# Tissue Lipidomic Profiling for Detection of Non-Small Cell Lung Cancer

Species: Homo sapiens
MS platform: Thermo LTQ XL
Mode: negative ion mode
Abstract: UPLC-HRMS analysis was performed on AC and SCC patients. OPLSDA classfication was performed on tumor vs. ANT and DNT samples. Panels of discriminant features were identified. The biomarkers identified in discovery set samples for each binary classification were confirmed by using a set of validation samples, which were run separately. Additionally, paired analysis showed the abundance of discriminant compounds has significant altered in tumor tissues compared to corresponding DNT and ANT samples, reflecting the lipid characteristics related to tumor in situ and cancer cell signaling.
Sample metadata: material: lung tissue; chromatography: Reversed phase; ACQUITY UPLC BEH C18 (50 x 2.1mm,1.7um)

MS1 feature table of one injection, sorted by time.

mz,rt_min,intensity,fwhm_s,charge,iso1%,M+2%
265.056,5.26,1.2e5,13,-,-,-
279.074,5.26,1.1e5,9,-,-,-
274.073,5.26,1.0e5,23,-,-,-
211.025,5.26,1.0e5,32,-,-,-
170.046,5.26,1.0e5,41,-,-,-
910.554,5.26,8.2e4,9,-,-,-
250.073,5.26,7.9e4,7,-,-,-
222.078,5.26,7.8e4,6,-,-,-
721.575,5.26,7.5e4,6,-,-,-
782.499,5.28,4.4e5,11,1,40,-
177.859,5.28,2.3e5,23,-,-,-
209.849,5.28,1.7e5,22,-,-,-
182.861,5.28,1.3e5,15,-,-,-
157.040,5.28,1.2e5,37,-,-,-
208.848,5.28,1.1e5,22,-,-,-
226.037,5.28,1.0e5,23,-,-,-
271.074,5.28,1.0e5,22,-,-,-
241.073,5.28,9.3e4,14,-,-,-
198.041,5.28,7.4e4,22,-,-,-
150.019,5.28,7.4e4,20,-,-,-
226.073,5.28,6.9e4,34,-,-,-
290.069,5.30,5.2e5,34,1,21,-
178.858,5.30,1.9e5,28,-,-,-
184.062,5.30,1.2e5,48,-,-,-
206.850,5.30,1.1e5,23,-,-,-
178.025,5.30,8.5e4,13,-,-,-
179.035,5.30,7.9e4,39,-,-,-
237.078,5.30,7.9e4,6,-,-,-
560.445,5.30,6.8e4,8,-,-,-
163.025,5.32,4.7e5,56,-,-,-
275.069,5.32,1.6e5,36,-,-,-
638.462,5.32,1.4e5,8,-,-,-
587.465,5.32,1.3e5,9,-,-,-
894.548,5.32,1.2e5,11,-,-,-
145.003,5.32,7.7e4,24,-,-,-
262.073,5.32,7.1e4,7,-,-,-
174.860,5.34,2.0e5,25,-,-,-
289.073,5.34,1.7e5,33,-,-,-
583.470,5.34,1.7e5,8,-,-,-
197.807,5.34,1.7e5,4,-,-,-
147.030,5.34,1.6e5,43,-,-,-
634.466,5.34,1.4e5,7,-,-,-
713.497,5.34,6.4e4,9,-,-,-
248.849,5.34,5.9e4,8,-,-,-
809.517,5.36,1.3e5,31,-,-,-
221.057,5.36,9.5e4,24,-,-,-
259.062,5.36,7.1e4,14,-,-,-
136.039,5.36,6.4e4,40,-,-,-
812.546,5.38,1.3e5,12,1,61,-
260.058,5.38,1.3e5,39,-,-,-
112.988,5.38,8.8e4,9,-,-,-
901.568,5.38,6.4e4,6,-,-,-
175.025,5.38,6.3e4,38,-,-,-
214.025,5.38,6.3e4,20,-,-,-
868.573,5.38,6.1e4,6,-,-,-
140.034,5.38,6.0e4,19,-,-,-
115.039,5.38,5.4e4,11,-,-,-
762.507,5.40,3.1e5,26,1,59,-
870.587,5.40,9.4e4,12,-,-,-
144.044,5.40,9.0e4,93,-,-,-
197.851,5.40,5.1e4,8,-,-,-
195.810,5.42,1.0e5,17,-,-,-
200.057,5.42,7.7e4,31,-,-,-
1111.621,5.42,6.9e4,6,-,-,-
204.030,5.42,5.5e4,28,-,-,-
470.025,5.42,5.5e4,17,-,-,-
613.480,5.44,1.3e5,14,1,44,-
737.496,5.44,9.0e4,10,-,-,-
302.088,5.44,6.1e4,24,-,-,-
262.769,5.44,5.9e4,8,-,-,-
192.031,5.44,5.5e4,35,-,-,-
177.018,5.44,4.5e4,16,-,-,-
115.029,5.46,4.8e4,22,-,-,-
586.461,5.48,7.0e4,6,-,-,-
134.046,5.48,6.2e4,27,-,-,-
180.030,5.48,5.0e4,17,-,-,-
758.499,5.50,3.6e5,17,1,41,-
763.562,5.50,2.4e5,16,-,-,-
318.737,5.50,1.3e5,29,-,-,-
664.478,5.50,1.3e5,14,-,-,-
161.009,5.50,1.2e5,38,-,-,-
124.039,5.50,6.4e4,32,-,-,-
237.078,5.50,5.4e4,24,-,-,-
765.571,5.50,4.3e4,7,-,-,-
316.739,5.52,3.1e5,28,-,-,-
230.057,5.52,4.8e4,19,-,-,-
811.570,5.52,4.7e4,9,-,-,-
233.154,5.54,6.6e4,66,-,-,-
219.067,5.54,5.4e4,51,-,-,-
208.051,5.54,4.9e4,45,-,-,-
197.082,5.57,6.1e4,32,-,-,-
820.517,5.57,5.4e4,9,-,-,-
173.071,5.57,5.2e4,20,-,-,-
234.078,5.57,5.0e4,27,-,-,-
255.844,5.59,1.1e5,24,-,-,-
215.837,5.59,8.6e4,29,-,-,-
209.082,5.59,6.1e4,34,-,-,-
232.062,5.59,5.1e4,28,-,-,-
806.535,5.59,4.8e4,14,-,-,-
297.243,5.61,6.4e4,44,-,-,-
